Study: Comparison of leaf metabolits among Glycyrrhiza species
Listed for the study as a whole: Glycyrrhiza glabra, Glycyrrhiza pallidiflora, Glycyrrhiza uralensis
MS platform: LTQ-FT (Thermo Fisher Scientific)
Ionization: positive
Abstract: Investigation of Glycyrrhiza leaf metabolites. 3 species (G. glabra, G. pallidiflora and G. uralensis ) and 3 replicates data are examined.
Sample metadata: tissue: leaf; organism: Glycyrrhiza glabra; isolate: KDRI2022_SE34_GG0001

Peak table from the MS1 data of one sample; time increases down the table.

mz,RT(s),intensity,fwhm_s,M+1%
426.252,2802,3.3e4,12,-
426.259,2802,2.9e4,13,22
447.194,2802,2.5e4,9,-
489.261,2802,2.4e4,7,-
1005.541,2804,6.4e4,10,59
308.001,2804,5.4e4,11,11
539.319,2804,5.0e4,16,-
665.369,2804,4.4e4,13,-
721.338,2804,4.4e4,24,-
845.487,2804,4.3e4,7,58
609.256,2804,3.7e4,16,45
845.455,2804,3.5e4,9,56
269.076,2804,3.1e4,5,-
877.476,2805,9.2e4,8,29
531.236,2806,2.5e4,17,-
989.481,2806,2.5e4,9,36
810.416,2807,1.3e5,12,85
989.546,2807,1.1e5,8,49
326.144,2807,1.1e5,10,-
877.443,2807,7.9e4,10,42
269.076,2807,5.3e4,8,18
872.539,2807,3.6e4,14,50
269.079,2807,3.4e4,12,28
810.400,2807,3.2e4,9,82
810.372,2807,3.1e4,10,82
821.407,2807,3.0e4,9,35
594.280,2809,3.3e4,18,-
230.611,2811,4.1e4,16,-
478.207,2811,3.8e4,24,-
440.212,2811,3.3e4,11,-
439.235,2813,6.4e4,9,26
230.615,2813,3.2e4,15,48
327.151,2813,2.9e4,9,-
861.481,2814,1.4e5,11,50
449.722,2814,5.0e4,18,-
228.134,2814,3.9e4,7,-
430.736,2814,2.5e4,12,46
861.449,2815,8.3e4,13,49
449.736,2815,3.9e4,17,59
219.602,2815,2.7e4,5,-
439.199,2817,1.2e5,11,23
439.218,2817,5.5e4,8,20
327.123,2817,4.5e4,8,-
228.139,2817,3.9e4,17,-
219.606,2817,2.8e4,9,-
449.729,2817,2.5e4,15,80
456.269,2818,1.1e5,15,31
894.498,2819,1.1e5,12,49
447.253,2819,4.6e4,11,-
228.137,2819,4.4e4,17,18
423.180,2819,3.8e4,5,-
814.280,2819,3.5e4,17,38
449.732,2819,2.8e4,18,-
219.606,2819,2.7e4,8,-
450.223,2819,2.6e4,13,-
371.186,2819,2.6e4,7,-
230.616,2819,2.5e4,20,40
894.464,2821,1.2e5,13,51
757.414,2821,7.4e4,11,38
228.134,2821,7.4e4,12,20
383.185,2821,6.6e4,14,26
378.035,2821,5.9e4,35,-
877.455,2821,4.5e4,11,55
315.123,2821,3.6e4,12,-
763.385,2821,3.5e4,13,69
477.189,2821,3.2e4,21,23
901.425,2821,3.0e4,15,-
228.136,2821,3.0e4,23,27
447.244,2821,2.5e4,12,42
325.147,2822,6.7e4,12,-
367.227,2825,2.9e4,10,-
915.446,2826,3.9e4,30,-
1047.523,2826,3.1e4,20,58
308.001,2828,4.0e4,15,-
856.544,2830,6.5e4,15,46
413.303,2830,2.8e4,7,28
845.456,2831,5.1e4,18,53
735.354,2831,5.0e4,22,52
845.487,2831,3.9e4,18,75
531.236,2832,3.4e4,7,37
840.549,2835,8.2e4,16,56
484.270,2837,4.2e4,11,32
489.225,2839,1.0e5,13,32
505.199,2839,3.7e4,11,24
442.259,2845,2.8e4,9,34
859.484,2847,7.6e4,15,55
376.038,2847,6.9e4,18,20
308.001,2847,4.3e4,7,14
235.181,2847,4.2e4,49,13
413.303,2847,2.9e4,9,32
339.123,2849,8.7e4,12,35
308.001,2850,4.9e4,36,12
325.145,2854,2.5e4,7,-
503.277,2855,3.3e4,5,29
843.488,2857,1.1e5,27,-
843.440,2857,3.0e4,25,-
235.181,2862,3.0e4,9,-
854.528,2862,2.4e4,14,66
531.236,2863,3.2e4,8,32
843.471,2865,2.7e4,22,35
323.128,2865,2.7e4,11,29
643.254,2866,1.0e5,48,46
1263.518,2868,5.1e4,29,89
844.492,2868,4.4e4,27,-
621.245,2870,8.9e4,40,41
621.262,2873,6.3e4,34,63
621.284,2874,6.1e4,40,41
838.533,2876,2.5e4,25,-
413.303,2881,1.4e5,16,25
413.291,2881,3.3e4,16,19
1033.567,2881,2.5e4,13,57
235.181,2882,4.0e4,19,-
842.564,2889,3.4e4,23,43
735.354,2890,8.2e4,13,53
621.262,2890,4.4e4,16,-
847.520,2892,9.7e4,11,47
395.222,2892,7.9e4,5,20
376.038,2892,6.0e4,21,-
757.336,2892,3.9e4,8,32
308.001,2892,3.7e4,30,-
797.519,2892,3.2e4,10,48
407.186,2892,3.0e4,8,23
861.499,2893,1.3e5,9,50
856.544,2893,5.0e4,11,38
519.347,2893,4.3e4,9,30
918.590,2893,4.0e4,9,63
503.277,2893,3.3e4,9,33
498.322,2893,3.3e4,12,-
861.449,2893,3.2e4,9,45
473.230,2895,3.4e4,22,28
861.481,2895,2.9e4,11,50
503.224,2899,1.3e5,9,35
905.489,2899,9.3e4,18,48
519.197,2899,4.0e4,10,20
931.537,2899,3.9e4,6,66
481.258,2899,2.5e4,6,-
251.616,2899,2.5e4,7,47
498.269,2901,8.9e4,9,26
498.279,2901,6.7e4,10,21
856.291,2901,3.0e4,9,53
983.429,2901,2.4e4,9,72
468.275,2904,3.0e4,21,25
900.533,2909,4.9e4,20,45
413.303,2909,4.1e4,10,27
840.501,2913,2.4e4,15,55
845.504,2915,1.3e5,15,59
840.548,2915,1.1e5,15,53
845.456,2915,3.4e4,13,50
840.531,2915,3.0e4,13,66
845.487,2915,2.8e4,13,75
308.001,2920,3.1e4,25,-
376.038,2923,4.5e4,7,21
503.224,2929,6.9e4,21,33
498.269,2929,5.0e4,11,24
983.493,2929,4.5e4,11,70
498.279,2929,4.0e4,11,21
999.467,2929,3.5e4,11,59
519.197,2929,2.6e4,14,26
715.433,2929,2.5e4,11,45
829.492,2934,3.9e4,13,38
415.319,2934,3.0e4,11,32
824.554,2935,7.6e4,13,40
771.506,2935,6.9e4,13,41
829.463,2935,3.5e4,13,50
609.452,2935,3.4e4,13,43
376.038,2937,5.0e4,18,-
748.434,2937,4.2e4,22,-
235.181,2937,3.4e4,7,18
413.299,2943,4.5e4,16,20
803.574,2945,3.6e4,14,55
803.601,2945,3.3e4,12,50
747.431,2947,1.4e5,20,-
413.291,2947,6.3e4,18,19
408.348,2947,2.8e4,14,26
843.489,2949,4.9e4,15,39
742.461,2949,2.7e4,22,31
742.438,2949,2.6e4,24,-
747.393,2949,2.4e4,24,-
451.340,2951,3.3e4,10,35
737.370,2955,4.3e4,15,46
991.562,2957,5.8e4,33,52
663.260,2961,4.3e4,26,45
986.607,2964,5.9e4,33,54
378.035,2964,4.3e4,65,19
1123.596,2964,3.7e4,104,72
309.998,2964,2.8e4,21,-
235.181,2966,4.4e4,67,15
1123.647,2966,2.8e4,111,-
477.356,2966,2.7e4,29,28
665.275,2966,2.7e4,13,32
465.319,2969,9.3e4,20,27
827.493,2974,1.0e5,15,48
822.538,2974,3.7e4,13,47
827.476,2974,2.5e4,15,72
503.241,2980,4.5e4,12,37
378.035,2984,4.7e4,34,-
643.253,2995,3.5e4,21,-
621.271,2997,1.1e5,17,-
376.038,2999,4.8e4,11,-
235.181,2999,4.1e4,13,-
